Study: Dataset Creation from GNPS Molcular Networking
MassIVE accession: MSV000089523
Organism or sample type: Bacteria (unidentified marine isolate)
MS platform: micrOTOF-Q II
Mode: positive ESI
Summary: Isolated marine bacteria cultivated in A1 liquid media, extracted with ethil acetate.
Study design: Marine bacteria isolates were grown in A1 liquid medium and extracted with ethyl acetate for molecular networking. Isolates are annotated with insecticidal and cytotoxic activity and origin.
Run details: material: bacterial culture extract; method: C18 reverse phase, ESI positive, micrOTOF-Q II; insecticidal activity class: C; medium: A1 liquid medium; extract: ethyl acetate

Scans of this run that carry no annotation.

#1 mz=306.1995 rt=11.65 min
m/z, abundance [%]
306.2004, 100
273.1904, 23
287.2199, 21
109.0999, 18
287.0848, 17
117.0812, 15
135.1124, 15
272.1672, 13
278.1112, 12
288.1747, 12
304.1653, 11
291.2276, 11
133.0595, 10
141.0677, 9
268.2522, 9
121.0979, 9
107.0374, 9
285.2251, 8
115.0497, 8
289.1407, 8
140.0418, 8
262.1702, 8
107.0818, 8
291.0870, 8
105.0657, 7
134.1013, 7
103.0501, 7
121.0506, 7

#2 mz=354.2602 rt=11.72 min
m/z, abundance [%]
352.2440, 100
354.2593, 52

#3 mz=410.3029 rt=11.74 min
m/z, abundance [%]
410.3026, 100
98.0926, 20
395.2793, 3
394.2719, 3
99.0975, 2
396.2822, 2
126.1263, 2
366.2757, 2
376.1618, 1
390.2526, 1
394.3919, 1
408.2483, 1
274.1177, 1
346.1315, 1
104.0499, 1
273.2527, 1
374.1478, 1
91.0479, 1
272.2961, 1
115.0626, 1
144.0408, 1
106.0591, 1
132.0826, 1
118.0658, 1
136.0426, 1
381.2673, 1
351.1132, 1
361.0789, 1

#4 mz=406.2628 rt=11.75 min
m/z, abundance [%]
404.2833, 100
136.0605, 29
137.0638, 14
278.1024, 12
388.2592, 6
403.2819, 6
387.2620, 5
269.2309, 4
279.1087, 3
283.1080, 3
268.2271, 2
129.0520, 2

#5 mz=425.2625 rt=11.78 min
m/z, abundance [%]
290.2074, 100
425.2621, 60
291.2112, 23
292.2414, 6
283.0950, 4
392.2044, 4
96.0844, 4
390.3090, 4
249.0909, 4
335.2491, 4
76.8933, 4
295.1844, 4
137.0909, 3
105.0640, 3
115.0358, 3
286.1021, 3
335.1247, 3
119.0842, 3
134.0569, 3
282.2028, 3
291.0797, 3
370.1450, 3
288.1005, 3
155.0825, 3
263.0845, 3
420.3585, 3
336.2327, 3
114.0951, 3

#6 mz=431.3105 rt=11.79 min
m/z, abundance [%]
431.3124, 100
294.1160, 43
295.1189, 16
280.0997, 7
429.3039, 5
429.1703, 3
119.0321, 3
93.0648, 3
252.0976, 3
164.0968, 3
413.2088, 2
278.0916, 2
262.1024, 2
264.0727, 2
183.1308, 2
276.1266, 2
272.2274, 2
109.0850, 2
285.0842, 2
292.1022, 2
350.1198, 2
282.0959, 2
111.0799, 2
118.0681, 2
317.1636, 2
345.1163, 1
352.1502, 1
332.1803, 1

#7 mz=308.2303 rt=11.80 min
m/z, abundance [%]
275.2010, 100
292.2230, 68
105.0720, 35
293.2144, 24
291.2075, 16
107.0698, 16
273.1876, 13
91.0517, 11
121.0994, 11
95.0844, 10
290.2086, 9
274.1884, 8
131.0790, 8
263.2019, 8
109.0623, 8
119.0817, 7
125.0950, 7
97.0656, 7
117.0743, 7
306.1900, 7
290.1078, 6
292.0781, 6
267.2472, 5
291.0766, 5
132.0431, 5
103.0486, 5
106.0675, 4
257.1826, 4

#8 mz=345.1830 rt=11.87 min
m/z, abundance [%]
345.1833, 100
292.2255, 15
261.1365, 7
293.2147, 5
291.2018, 4
107.0786, 3
113.0626, 3
105.0746, 3
310.2410, 3
268.0217, 3
275.2117, 3
124.0677, 3
285.1049, 3
99.0521, 3
308.2370, 2
142.0859, 2
102.0369, 2
276.2068, 2
119.0865, 2
309.1410, 2
343.1695, 2
328.2209, 2
93.0678, 2
92.0440, 2
97.0639, 1
133.0960, 1
111.0582, 1
274.2014, 1

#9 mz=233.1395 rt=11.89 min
m/z, abundance [%]
149.0786, 100
102.0400, 93
127.0618, 70
115.0490, 69
95.0852, 65
118.0596, 65
145.0575, 57
156.0979, 57
102.0915, 54
94.0420, 53
128.0050, 44
103.0508, 39
131.0500, 37
144.0795, 37
99.0577, 36
143.0642, 36
216.0820, 36
113.0937, 34
116.0379, 34
131.9878, 34
114.0274, 32
114.0872, 32
110.0786, 30
105.0494, 29
157.0998, 28
133.0793, 26
121.0907, 25
231.1158, 25

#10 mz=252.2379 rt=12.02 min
m/z, abundance [%]
95.0805, 100
109.1031, 83
91.0508, 35
105.0735, 23
111.0841, 23
119.0849, 21
93.0580, 18
103.0472, 16
100.0714, 13
99.0760, 12
151.1338, 11
125.1016, 10
107.0852, 10
121.1092, 10
123.1084, 9
108.0719, 8
129.0678, 8
114.0932, 7
112.1258, 6
96.0846, 6
110.1009, 6
135.1097, 6
184.1669, 6
94.0798, 6
252.2414, 6
116.0496, 6
124.1289, 6
145.0775, 5

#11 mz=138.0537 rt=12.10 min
m/z, abundance [%]
120.0415, 100
92.0456, 30
121.0439, 23
115.5160, 20
121.4445, 12

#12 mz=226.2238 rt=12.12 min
m/z, abundance [%]
100.0725, 100
95.0813, 69
109.0986, 68
135.1132, 53
107.0835, 47
111.1005, 39
114.0890, 34
121.0968, 33
128.1034, 30
112.0745, 26
91.0488, 24
97.0850, 23
93.0669, 22
125.0942, 20
96.0808, 17
123.1137, 13
153.1464, 9
122.0916, 8
101.0739, 7
171.1579, 7
115.0982, 7
129.0564, 7
152.1054, 7
185.2119, 6
154.1253, 5
124.1054, 5
167.0765, 5
110.0726, 3

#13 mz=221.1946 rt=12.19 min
m/z, abundance [%]
95.0821, 100
109.1099, 80
91.0530, 71
107.0761, 45
97.0577, 42
144.0706, 40
127.0472, 38
110.0608, 37
135.1212, 36
94.0588, 31
99.0696, 31
123.1122, 29
128.0619, 21
119.0613, 20
105.0495, 14
93.0671, 13

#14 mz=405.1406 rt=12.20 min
m/z, abundance [%]
278.1035, 100
403.2761, 31
279.1075, 16
136.0598, 14
155.0611, 10
260.0894, 8
129.0579, 6
133.0524, 5
259.0842, 5
277.0974, 5
280.1143, 4
261.0920, 4
386.2434, 3
268.2262, 3
105.0607, 2
111.0811, 2
387.2554, 2
405.1414, 2

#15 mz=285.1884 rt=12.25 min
m/z, abundance [%]
95.0823, 100
105.0666, 48
109.0936, 47
107.0872, 34
103.0486, 27
121.1002, 23
268.2177, 22
93.0725, 21
114.0911, 17
125.0946, 16
91.0539, 15
100.0730, 12
266.2049, 11
123.1174, 11
142.1219, 9
108.0783, 9
137.1210, 9
122.0531, 8
100.0195, 7
135.1142, 7
267.1210, 7
269.1624, 7
104.0469, 7
97.0956, 7
111.1035, 7
268.0946, 7
135.0110, 6
267.1750, 6

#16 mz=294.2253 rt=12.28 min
m/z, abundance [%]
277.2159, 100
278.2227, 40
107.0831, 28
105.0724, 27
109.1053, 24
91.0530, 23
95.0736, 22
276.1959, 20
93.0696, 17
121.0986, 17
125.0922, 10
259.2063, 9
117.0671, 7
279.2191, 7
260.2045, 6
131.0891, 5
129.0752, 5
122.1085, 5
119.0858, 5
123.0778, 5
97.0704, 4
133.0988, 4
100.0767, 3
157.0979, 3
108.0886, 3
292.3223, 3
115.0557, 3
184.1616, 3

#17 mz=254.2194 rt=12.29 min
m/z, abundance [%]
95.0813, 100
109.1000, 69
105.0684, 46
121.0985, 44
107.0843, 37
119.0839, 36
91.0494, 29
93.0657, 20
161.1301, 18
111.0815, 18
135.1143, 17
97.0669, 15
133.0983, 14
145.1002, 12
117.0669, 11
123.1100, 10
125.0953, 10
96.0859, 8
131.0828, 8
149.1312, 7
110.1023, 6
122.1050, 6
115.0555, 5
108.0874, 5
146.1042, 4
100.0705, 4
114.0898, 4
120.0889, 4

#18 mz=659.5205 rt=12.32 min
m/z, abundance [%]
294.2419, 100
109.1001, 34
295.2447, 23
277.2156, 16
312.2512, 15
276.2296, 10
172.1352, 8
107.0849, 8
173.1198, 5
119.0840, 5
342.2062, 4
95.0800, 4
310.2346, 4
296.2472, 4
121.0992, 4
111.0805, 3
278.2203, 3
313.2590, 3
328.2429, 3
135.1112, 3
137.0941, 3
133.0975, 3
125.0940, 3
105.0688, 2
155.1050, 2
123.1112, 2
110.1015, 2
292.2245, 2

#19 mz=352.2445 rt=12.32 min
m/z, abundance [%]
352.2434, 100
350.2286, 62
332.2314, 2
291.0694, 1

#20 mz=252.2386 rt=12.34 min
m/z, abundance [%]
95.0823, 100
109.0983, 89
107.0817, 49
91.0503, 47
105.0707, 43
97.0653, 29
121.1032, 26
93.0661, 24
119.0849, 23
113.0907, 20
135.1145, 18
100.0751, 15
111.0870, 15
125.0943, 14
161.1326, 12
131.0801, 10
96.0830, 10
115.0543, 9
114.0888, 7
133.1086, 7
145.1083, 7
117.0641, 6
139.1018, 6
237.1786, 6
99.0468, 6
92.0477, 5
110.1008, 5
102.0438, 5

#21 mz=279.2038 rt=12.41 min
m/z, abundance [%]
279.2017, 100
277.1943, 78
104.0464, 29
129.0433, 15
259.1722, 10
130.0355, 8
105.0677, 6
119.0597, 6
147.0580, 6
121.0979, 4
250.0626, 4
132.0453, 3
131.0418, 3
120.0517, 3
92.0427, 3
91.0491, 3
130.1588, 3
121.0420, 3
261.1158, 2
142.0917, 2
264.1150, 2
148.0915, 2
260.2117, 2
271.0707, 2
263.1729, 2
203.1261, 2
146.9754, 2
254.8048, 2

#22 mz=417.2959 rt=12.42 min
m/z, abundance [%]
417.2946, 100
150.0787, 17
400.2802, 3
271.0869, 3
123.0632, 2
94.0370, 2
268.2318, 2
398.2832, 2
144.0459, 2
300.0877, 2
298.0717, 1
328.0859, 1
277.0949, 1
401.2683, 1
315.1077, 1
287.0746, 1
356.0796, 1
342.2343, 1
316.0858, 1
108.0444, 1
251.2058, 1
151.0850, 1
380.2730, 1
402.2433, 1
269.2405, 1
255.0891, 1
415.3034, 1
109.0446, 1

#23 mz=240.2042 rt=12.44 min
m/z, abundance [%]
109.1010, 100
95.0826, 69
105.0695, 36
123.1127, 26
91.0509, 24
97.0935, 22
121.0998, 22
100.0744, 21
107.0845, 20
119.0864, 18
133.1010, 16
111.1102, 13
125.0962, 11
114.0930, 11
98.0939, 9
92.0523, 9
137.1280, 8
103.0526, 8
139.1102, 7
96.0839, 7
110.0997, 7
122.1031, 6
117.0714, 6
134.0995, 5
126.0919, 5
147.1179, 5
135.1202, 4
108.0947, 4

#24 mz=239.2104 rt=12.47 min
m/z, abundance [%]
95.0815, 100
109.0999, 79
105.0672, 47
107.0848, 32
91.0485, 28
123.1142, 25
93.0662, 18
97.0957, 16
100.0736, 15
119.0796, 15
121.0987, 14
106.0689, 13
114.0902, 12
111.0806, 12
133.0983, 11
147.1187, 10
125.0941, 9
132.0459, 7
110.0998, 7
98.0930, 6
112.0790, 6
128.1053, 6
142.1211, 6
96.0871, 6
131.0786, 5
108.0905, 5
137.1272, 4
124.1242, 4

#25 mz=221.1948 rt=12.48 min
m/z, abundance [%]
95.0797, 100
105.0708, 94
91.0507, 63
109.1100, 56
123.1249, 33
134.0538, 28
93.0661, 26
104.0596, 24
149.1291, 22
107.0552, 21
121.0976, 20
99.0456, 20
111.0350, 20
108.0796, 19
178.1633, 19
147.1343, 18
111.9391, 15
120.0481, 15
124.0837, 15
92.0117, 13
119.0827, 11
94.9967, 9
139.0897, 6
147.0275, 6

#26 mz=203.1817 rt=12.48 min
m/z, abundance [%]
105.0670, 100
110.0467, 51
115.0611, 45
95.0811, 42
93.0689, 38
129.0720, 38
146.0560, 37
106.0632, 34
117.0788, 30
114.9920, 19
114.0935, 18
114.8830, 11
105.9482, 10

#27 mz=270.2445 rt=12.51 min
m/z, abundance [%]
95.0817, 100
109.0991, 49
97.0655, 38
105.0676, 32
91.0508, 29
111.1137, 22
100.0742, 20
107.0832, 19
135.1145, 19
121.0935, 16
123.1144, 16
133.0958, 12
114.0948, 12
119.0901, 12
128.1078, 11
125.0963, 10
110.0983, 10
137.0969, 7
161.1269, 7
96.0881, 6
113.0904, 6
112.0742, 5
252.2602, 5
139.1066, 5
147.1157, 5
122.0989, 5
131.0767, 5
117.0800, 5

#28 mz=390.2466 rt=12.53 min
m/z, abundance [%]
390.2514, 100
136.0656, 17
372.2485, 16
350.2241, 7
388.2079, 7
374.2538, 5
373.2399, 5
355.2337, 3
119.0338, 3
356.2354, 2
371.2729, 2
137.0649, 2
120.0450, 2
117.0648, 2
352.2356, 2
351.2294, 2
97.0621, 2
105.0807, 1
121.0231, 1
340.1531, 1
121.0936, 1
263.1111, 1
342.3450, 1
345.1126, 1
92.0448, 1
338.2565, 1
289.1073, 1
333.1342, 1

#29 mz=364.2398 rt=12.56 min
m/z, abundance [%]
275.1992, 100
329.2159, 91
265.2189, 82
328.2235, 64
282.2449, 43
346.2230, 42
347.2156, 39
292.2136, 38
95.0797, 36
109.0970, 27
311.2001, 24
105.0674, 22
93.0656, 22
345.1983, 22
293.2164, 20
266.2154, 18
330.2145, 16
362.2388, 14
313.1798, 14
274.2080, 13
348.2308, 12
276.2045, 11
91.0497, 11
97.0634, 10
309.1854, 10
107.0874, 10
264.2455, 9
136.0616, 9

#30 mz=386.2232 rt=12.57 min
m/z, abundance [%]
386.2250, 100
350.2267, 56
348.2115, 8
267.1113, 7
351.2288, 6
340.1563, 4
367.2529, 4
117.0856, 3
324.1516, 3
367.1724, 3
349.2142, 3
368.2764, 3
371.2345, 3
105.0616, 3
384.2010, 2
265.2088, 2
308.2352, 2
271.2354, 2
146.0976, 2
314.0750, 2
108.0803, 2
112.0721, 2
288.2164, 2
107.0907, 2
268.9524, 2
295.1893, 2
366.1306, 2
278.1976, 2

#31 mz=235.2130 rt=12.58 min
m/z, abundance [%]
95.0775, 100
105.0714, 68
109.1008, 52
117.0639, 43
91.0457, 39
107.0805, 38
120.0748, 36
113.0280, 32
123.1028, 31
135.1224, 31
121.0521, 30
99.0736, 25
93.0551, 23
113.0892, 20
92.0402, 19
111.1119, 19
106.0635, 18
115.0531, 18
134.0512, 18
128.0482, 15
123.0351, 12
103.0498, 10
119.0450, 9
98.0781, 9
107.9350, 8
108.9246, 7
113.9547, 6
118.0229, 5

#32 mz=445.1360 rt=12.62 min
m/z, abundance [%]
308.0875, 100
309.1029, 31
292.0670, 9
443.2769, 8
293.0699, 8
316.0792, 6
445.1409, 6
264.0644, 5
310.1018, 4
136.0716, 4
263.1148, 4
328.1593, 4
429.2606, 4
283.0693, 3
291.1984, 3
317.0930, 3
279.1077, 3
299.2033, 3
295.2216, 3
346.2293, 3
427.1502, 3
286.2440, 2
306.0932, 2
97.0598, 2
298.0681, 2
134.1017, 2
265.0752, 2
333.0804, 2

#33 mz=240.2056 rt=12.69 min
m/z, abundance [%]
95.0806, 100
107.0844, 27
109.1013, 26
97.0936, 26
121.0983, 20
114.0883, 20
91.0507, 16
124.1115, 15
93.0676, 15
100.0753, 14
96.0798, 14
135.1123, 12
138.1259, 11
125.0965, 9
105.0689, 9
110.0962, 8
111.0989, 8
94.0639, 6
98.0981, 4
194.1966, 4
122.0958, 4
99.0782, 4
128.0989, 4
152.1350, 3
108.0853, 3
112.0996, 3
177.1706, 3
139.1227, 3

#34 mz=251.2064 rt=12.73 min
m/z, abundance [%]
95.0814, 100
109.1020, 45
111.0768, 25
98.1002, 17
118.0614, 16
123.1475, 14
175.1545, 13
97.0425, 12
99.0825, 12
135.1096, 12
96.0859, 11
105.0610, 11
117.0730, 10
94.0687, 10
121.1224, 10
137.0912, 10
91.0580, 10
116.0379, 10
92.0577, 9
93.0721, 9
142.1239, 9
100.0736, 8
142.8712, 6
95.0308, 5
134.0938, 5
93.0020, 5
107.0895, 5
92.0076, 3

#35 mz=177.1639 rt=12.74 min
m/z, abundance [%]
107.0810, 100
105.0662, 97
132.0386, 54
115.0888, 50
109.1184, 45
145.0770, 41
103.0520, 22
119.9554, 20
93.0674, 17
122.0416, 15
96.0398, 14

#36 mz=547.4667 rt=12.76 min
m/z, abundance [%]
109.1001, 100
256.2286, 83
95.0816, 68
274.2375, 57
123.1139, 52
121.1003, 36
107.0843, 36
257.2279, 32
133.1005, 32
111.1120, 24
147.1158, 23
97.0936, 22
105.0687, 21
119.0838, 21
137.1277, 18
272.2219, 18
135.1154, 14
139.1122, 11
258.2278, 11
125.0997, 10
151.1143, 10
93.0644, 10
114.0895, 9
96.0850, 8
275.2403, 8
110.1012, 8
91.0489, 8
238.2198, 8

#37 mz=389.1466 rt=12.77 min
m/z, abundance [%]
278.1030, 100
279.1045, 24
277.0965, 9
260.0974, 7
129.0628, 7
387.2764, 5
156.0532, 4
109.1062, 3
134.0647, 3
355.1209, 3
155.0609, 3
369.3118, 3
133.0500, 3
108.0773, 2
339.1856, 2
158.0468, 2
299.2020, 2
97.0609, 2
259.0784, 2
369.1801, 2
240.2094, 2
334.1274, 2

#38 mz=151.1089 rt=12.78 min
m/z, abundance [%]
91.0503, 100
89.0349, 63

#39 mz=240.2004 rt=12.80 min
m/z, abundance [%]
95.0807, 100
109.0978, 53
107.0851, 36
105.0670, 25
93.0662, 24
119.0848, 23
121.1034, 22
100.0759, 19
97.0898, 18
135.1109, 15
124.1120, 13
114.0885, 13
111.0860, 13
123.1131, 13
133.1016, 12
96.0828, 11
110.0992, 11
91.0516, 9
99.0712, 5
94.0651, 5
112.0743, 5
117.0658, 5
128.1022, 4
106.0720, 4
108.0816, 4
101.0868, 4
125.0884, 4
92.0577, 4

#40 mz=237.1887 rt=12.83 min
m/z, abundance [%]
95.0813, 100
109.0989, 79
105.0682, 53
91.0517, 31
121.0996, 30
123.1121, 29
107.0833, 24
119.0836, 20
93.0643, 17
97.0943, 13
133.0964, 12
100.0738, 12
125.0992, 8
111.1010, 8
147.1166, 7
114.0905, 6
124.1175, 5
96.0848, 5
126.0886, 5
149.1313, 4
135.1144, 4
122.1008, 4
98.0894, 4
112.0692, 4
151.1138, 3
161.1361, 3
110.1337, 3
109.0002, 3

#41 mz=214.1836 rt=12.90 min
m/z, abundance [%]
95.0822, 100
109.0995, 45
121.0993, 16
105.0647, 10
96.0840, 10
111.1150, 8
151.1472, 8
91.0502, 7
93.0646, 7
97.0599, 6
110.1027, 3
95.0248, 3
135.1168, 2
122.0984, 2
99.0759, 2

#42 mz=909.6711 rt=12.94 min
m/z, abundance [%]
399.3420, 100
398.3396, 78
400.3459, 41
401.3617, 5

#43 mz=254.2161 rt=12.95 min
m/z, abundance [%]
95.0798, 100
109.1031, 71
105.0700, 57
107.0844, 43
123.1140, 37
93.0659, 28
111.1096, 27
97.0932, 25
91.0481, 22
119.0808, 21
125.0958, 14
137.1271, 14
99.0802, 13
121.0964, 11
133.0989, 10
151.1110, 9
135.1131, 8
147.1164, 6
92.0510, 5
114.0780, 5
165.1162, 5
101.0554, 5
96.0893, 4
108.0555, 4
145.1303, 4
120.0452, 3
117.0708, 3
240.1903, 3

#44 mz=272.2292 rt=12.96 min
m/z, abundance [%]
95.0807, 100
109.1002, 66
123.1131, 32
107.0825, 32
121.0995, 31
111.1110, 29
105.0673, 26
91.0510, 24
119.0838, 22
93.0668, 17
133.1006, 15
135.1153, 14
137.1254, 11
100.0717, 11
125.1003, 10
147.1160, 9
97.0801, 8
139.1094, 8
101.0558, 7
99.0738, 7
165.1275, 6
114.0890, 5
127.0771, 5
129.0860, 5
161.1340, 4
179.1503, 4
128.1110, 4
151.1293, 4

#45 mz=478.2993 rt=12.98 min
m/z, abundance [%]
274.2373, 100
109.0994, 70
95.0795, 30
279.2436, 18
256.2301, 17
476.2758, 15
91.0530, 14
280.2370, 12
285.1049, 11
107.0891, 11
275.2480, 10
423.3128, 10
269.1030, 10
120.0878, 9
132.0421, 9
283.0124, 8
98.0958, 8
458.3113, 8
110.0696, 7
240.1978, 7
97.0949, 7
281.1153, 7
365.0996, 7
129.0903, 7
137.1474, 7
147.1113, 7
271.1074, 7
343.6963, 7

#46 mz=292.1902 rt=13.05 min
m/z, abundance [%]
292.1912, 100
275.1976, 17
109.0992, 15
95.0467, 15
273.1843, 13
273.1078, 10
91.0513, 10
103.0550, 10
107.0649, 9
105.0675, 6
277.1042, 6
259.1938, 5
106.0952, 5
290.1895, 5
102.0433, 5
121.0447, 5
244.1006, 5
108.0930, 5
274.2752, 4
110.0876, 4
133.1008, 4
117.0721, 4
272.1116, 4
119.0332, 4
275.0703, 4
165.0762, 3
149.9965, 3
115.9602, 3

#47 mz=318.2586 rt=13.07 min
m/z, abundance [%]
265.2161, 100
270.2404, 47
95.0826, 25
266.2198, 23
109.0983, 22
107.0833, 18
271.2440, 14
282.2420, 13
301.1857, 12
111.1118, 12
105.0668, 10
123.1170, 9
97.0631, 8
96.0825, 6
283.1910, 6
302.1919, 5
284.1764, 5
91.0478, 4
253.2159, 4
121.0954, 4
247.1983, 4
300.2660, 3
122.0975, 3
120.0455, 2
264.2332, 2
93.0749, 2
119.0822, 2
106.0652, 2

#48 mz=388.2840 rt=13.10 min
m/z, abundance [%]
278.1045, 100
335.2352, 57
353.2545, 49
388.2887, 35
386.2498, 34
370.2830, 31
317.2292, 30
105.0615, 25
371.2693, 23
336.2394, 23
352.2632, 23
350.2290, 22
369.3104, 20
354.2728, 18
95.0800, 14
320.2793, 12
299.1552, 12
313.0879, 11
371.3965, 9
291.1985, 9
119.0867, 9
133.0429, 9
130.0626, 9
317.0779, 9
369.1588, 8
106.0645, 8
298.1344, 8
382.3936, 8

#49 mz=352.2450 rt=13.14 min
m/z, abundance [%]
352.2449, 100
350.2267, 16
335.2445, 1
107.0791, 1
105.0689, 1
117.0567, 1
306.1497, 1
337.1934, 1
121.0766, 1
338.2649, 1
257.2305, 1
229.9172, 1
314.1319, 1
336.2312, 1
277.2126, 1
349.2621, 1

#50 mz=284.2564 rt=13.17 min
m/z, abundance [%]
95.0816, 100
109.1042, 58
107.0843, 46
121.0999, 40
105.0688, 39
268.2291, 31
119.0833, 30
91.0499, 30
93.0663, 22
135.1152, 18
96.0825, 17
111.0833, 16
251.1991, 15
161.1299, 12
133.0994, 11
125.0919, 10
139.1079, 9
97.0785, 9
114.0894, 6
99.0840, 6
123.1138, 6
130.0686, 6
266.2548, 6
100.0770, 6
110.1011, 6
126.0901, 6
103.0496, 5
136.1214, 5

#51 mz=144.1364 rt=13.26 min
m/z, abundance [%]
113.0249, 100
113.9414, 41
115.0188, 35
118.0723, 31
102.0808, 31
88.0706, 29
85.0194, 9
103.0500, 9
